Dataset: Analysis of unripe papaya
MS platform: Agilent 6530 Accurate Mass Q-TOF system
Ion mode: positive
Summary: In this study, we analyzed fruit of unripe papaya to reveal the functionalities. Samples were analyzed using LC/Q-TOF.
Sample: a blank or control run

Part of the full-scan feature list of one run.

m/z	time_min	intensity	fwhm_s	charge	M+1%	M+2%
142.963	2.00	2.8e3	50	-	-	-
99.927	2.00	2.6e3	11	-	-	-
112.958	2.09	3.2e3	102	-	-	-
172.974	2.16	2.7e3	14	-	-	-
139.966	2.17	2.6e3	18	-	-	-
924.014	2.25	5.1e3	22	1	17	-
139.968	2.29	2.6e3	7	-	-	-
922.010	2.30	1.5e5	22	1	20	-
121.051	2.30	3.8e4	22	1	8	-
200.000	2.32	3.2e3	66	-	-	-
142.964	2.37	4.9e3	16	-	-	-
126.970	2.38	4.7e3	7	-	-	-
172.976	2.39	1.3e4	7	-	-	-
128.952	2.39	8.3e3	13	-	-	-
189.991	2.39	5.6e3	7	-	-	-
924.014	2.39	4.9e3	22	-	-	-
100.936	2.40	2.6e3	14	-	-	-
114.982	2.54	2.7e3	125	-	-	-
139.966	2.55	2.8e3	32	-	-	-
99.927	2.57	2.7e3	30	-	-	-
96.962	2.57	5.9e3	159	-	-	-
186.959	2.61	3.4e3	7	-	-	-
130.966	2.61	4.7e3	191	-	-	-
182.982	2.61	4.8e3	164	-	-	-
175.976	2.67	6.8e3	141	-	-	-
121.051	2.68	3.5e4	23	1	8	-
922.010	2.69	1.5e5	23	1	20	-
159.968	2.71	2.6e3	18	-	-	-
922.010	2.72	1.5e5	22	1	20	-
157.966	2.72	5.0e3	80	-	-	-
117.935	2.76	3.7e3	41	-	-	-
186.960	2.76	3.3e3	6	-	-	-
186.959	2.84	3.1e3	3	-	-	-
924.014	2.85	4.8e3	22	-	-	-
186.960	2.89	2.8e3	3	-	-	-
249.995	2.98	2.7e3	36	-	-	-
172.976	3.03	2.8e3	10	-	-	-
121.051	3.07	3.6e4	22	-	-	-
186.960	3.09	2.6e3	20	-	-	-
924.014	3.10	5.4e3	22	-	-	-
122.053	3.16	2.6e3	22	-	-	-
176.930	3.24	3.2e3	47	-	-	-
232.980	3.37	4.7e3	50	-	-	-
923.012	3.43	3.0e4	22	-	-	-
922.010	3.45	1.5e5	22	-	-	-
121.051	3.46	3.8e4	22	-	-	-
142.963	3.47	2.6e3	20	-	-	-
176.930	3.52	3.2e3	22	-	-	-
122.053	3.63	3.0e3	22	-	-	-
172.975	3.67	2.6e3	5	-	-	-
140.956	3.69	3.4e3	24	-	-	-
112.958	3.70	2.6e3	52	-	-	-
232.980	3.74	4.0e3	54	-	-	-
249.995	3.77	2.6e3	19	-	-	-
922.010	3.84	1.5e5	22	1	20	-
121.051	3.84	3.8e4	22	-	-	-
142.962	3.86	2.8e3	20	-	-	-
140.956	3.90	3.5e3	43	-	-	-
172.974	4.13	2.6e3	24	-	-	-
922.010	4.23	1.6e5	22	1	18	3
121.051	4.23	4.1e4	22	-	-	-
923.012	4.26	3.0e4	22	1	19	3
112.958	4.34	2.6e3	46	-	-	-
142.963	4.43	2.9e3	36	-	-	-
122.053	4.53	3.0e3	22	-	-	-
139.965	4.57	2.6e3	26	-	-	-
121.051	4.58	3.6e4	22	-	-	-
922.010	4.58	1.6e5	22	-	-	-
182.984	4.63	3.8e3	1	-	-	-
923.012	4.64	3.1e4	22	-	-	-
924.014	4.65	5.2e3	22	-	-	-
182.982	4.67	3.6e3	7	-	-	-
140.957	4.80	3.3e3	51	-	-	-
172.975	4.83	2.6e3	23	-	-	-
87.925	4.93	2.7e3	10	-	-	-
922.010	4.99	1.6e5	22	-	-	-
121.051	4.99	4.0e4	22	-	-	-
142.962	5.01	2.8e3	22	-	-	-
122.053	5.12	3.4e3	22	-	-	-
87.925	5.21	2.7e3	72	-	-	-
922.010	5.37	1.6e5	22	1	20	3
121.051	5.37	3.5e4	22	-	-	-
249.996	5.40	2.6e3	34	-	-	-
96.962	5.44	4.3e3	333	-	-	-
923.012	5.45	3.2e4	22	-	-	-
142.963	5.46	2.7e3	43	-	-	-
249.995	5.49	2.7e3	56	-	-	-
200.000	5.52	2.6e3	31	-	-	-
922.010	5.76	1.7e5	22	-	-	-
121.051	5.76	4.0e4	22	1	8	-
182.982	5.77	4.3e3	137	-	-	-
924.014	5.79	5.5e3	22	-	-	-
176.930	5.86	3.2e3	63	-	-	-
176.929	6.08	2.8e3	5	-	-	-
122.053	6.13	3.1e3	22	-	-	-
922.010	6.14	1.6e5	22	1	19	-
121.051	6.15	3.7e4	22	-	-	-
922.010	6.18	1.7e5	22	-	-	-
176.930	6.18	3.2e3	39	-	-	-
923.012	6.25	3.1e4	22	-	-	-
140.956	6.39	2.8e3	29	-	-	-
182.984	6.44	3.1e3	6	-	-	-
249.995	6.47	2.7e3	19	-	-	-
232.980	6.50	4.6e3	137	-	-	-
121.051	6.53	4.1e4	22	-	-	-
142.963	6.55	2.8e3	10	-	-	-
122.053	6.78	3.3e3	22	-	-	-
924.014	6.79	5.4e3	22	-	-	-
140.957	6.88	3.0e3	12	-	-	-
922.010	6.91	1.6e5	22	1	20	-
121.051	6.91	4.2e4	22	-	-	-
176.930	6.93	3.2e3	46	-	-	-
122.053	7.10	2.9e3	22	-	-	-
182.983	7.11	3.5e3	3	-	-	-
249.996	7.12	2.7e3	17	-	-	-
923.012	7.27	3.1e4	22	1	16	-
922.010	7.29	1.6e5	22	-	-	-
121.051	7.29	3.5e4	22	-	-	-
182.983	7.31	3.4e3	3	-	-	-
249.995	7.35	2.6e3	15	-	-	-
182.982	7.63	3.5e3	19	-	-	-
924.014	7.63	6.1e3	22	-	-	-
922.010	7.65	1.6e5	22	-	-	-
140.957	7.65	2.7e3	40	-	-	-
122.053	7.65	3.1e3	22	-	-	-
121.051	7.67	3.9e4	22	-	-	-
923.012	7.67	3.2e4	22	-	-	-
182.981	7.69	3.4e3	11	-	-	-
924.013	7.73	5.5e3	22	-	-	-
122.053	7.89	3.1e3	22	-	-	-
140.957	7.92	3.1e3	41	-	-	-
182.982	7.96	3.6e3	16	-	-	-
249.996	7.96	2.6e3	39	-	-	-
121.051	8.03	3.8e4	22	-	-	-
923.012	8.03	3.3e4	22	-	-	-
922.010	8.06	1.7e5	22	-	-	-
96.962	8.09	2.8e3	4	-	-	-
176.930	8.35	3.3e3	78	-	-	-
922.010	8.44	1.7e5	22	1	20	-
121.051	8.44	4.4e4	22	-	-	-
182.982	8.45	3.9e3	32	-	-	-
140.956	8.45	2.8e3	9	-	-	-
149.044	8.46	2.8e3	23	-	-	-
922.010	8.47	1.7e5	22	-	-	-
200.000	8.58	2.7e3	35	-	-	-
924.013	8.63	5.8e3	22	-	-	-
157.966	8.76	3.1e3	14	-	-	-
122.053	8.80	2.6e3	22	-	-	-
121.051	8.81	4.0e4	22	-	-	-
923.012	8.81	3.4e4	22	-	-	-
139.966	8.84	2.6e3	17	-	-	-
923.012	8.85	3.2e4	22	-	-	-
140.957	9.01	3.1e3	32	-	-	-
122.053	9.16	2.9e3	22	-	-	-
142.962	9.20	2.6e3	20	-	-	-
922.010	9.20	1.7e5	22	-	-	-
121.051	9.20	3.7e4	22	-	-	-
191.955	9.21	2.8e3	17	-	-	-
122.053	9.26	3.0e3	22	-	-	-
140.956	9.26	2.8e3	14	-	-	-
140.958	9.35	3.1e3	13	-	-	-
924.014	9.47	5.7e3	22	1	13	-
922.010	9.58	1.7e5	22	1	20	-
121.051	9.58	3.9e4	22	-	-	-
249.995	9.61	2.9e3	74	-	-	-
924.014	9.63	6.0e3	22	-	-	-
130.966	9.68	3.7e3	45	-	-	-
122.053	9.92	3.0e3	22	-	-	-
158.001	9.94	5.3e3	96	-	-	-
922.010	9.97	1.7e5	22	1	20	-
121.051	9.97	3.7e4	22	-	-	-
142.962	10.00	2.6e3	50	-	-	-
924.014	10.16	6.2e3	22	-	-	-
182.982	10.20	4.0e3	101	-	-	-
157.966	10.26	3.1e3	119	-	-	-
191.955	10.33	2.6e3	29	-	-	-
922.010	10.35	1.7e5	22	1	20	-
121.051	10.35	3.7e4	22	1	8	-
182.982	10.39	3.6e3	19	-	-	-
924.014	10.41	6.0e3	22	-	-	-
122.053	10.47	2.8e3	22	-	-	-
140.957	10.50	3.1e3	62	-	-	-
140.957	10.69	3.2e3	9	-	-	-
923.012	10.70	3.4e4	22	-	-	-
922.010	10.73	1.7e5	22	-	-	-
121.051	10.73	3.6e4	22	-	-	-
130.966	10.74	3.3e3	117	-	-	-
176.930	10.75	3.8e3	118	-	-	-
922.010	10.76	1.7e5	22	1	20	-
182.983	10.76	3.9e3	19	-	-	-
249.995	10.78	3.4e3	69	-	-	-
122.053	10.87	3.0e3	22	-	-	-
158.001	10.88	4.6e3	73	-	-	-
924.014	10.91	5.4e3	22	1	16	-
121.051	11.11	4.0e4	22	-	-	-
200.000	11.13	2.9e3	172	-	-	-
182.982	11.13	4.1e3	128	-	-	-
142.962	11.13	2.6e3	7	-	-	-
140.957	11.22	3.3e3	53	-	-	-
122.053	11.28	2.9e3	22	-	-	-
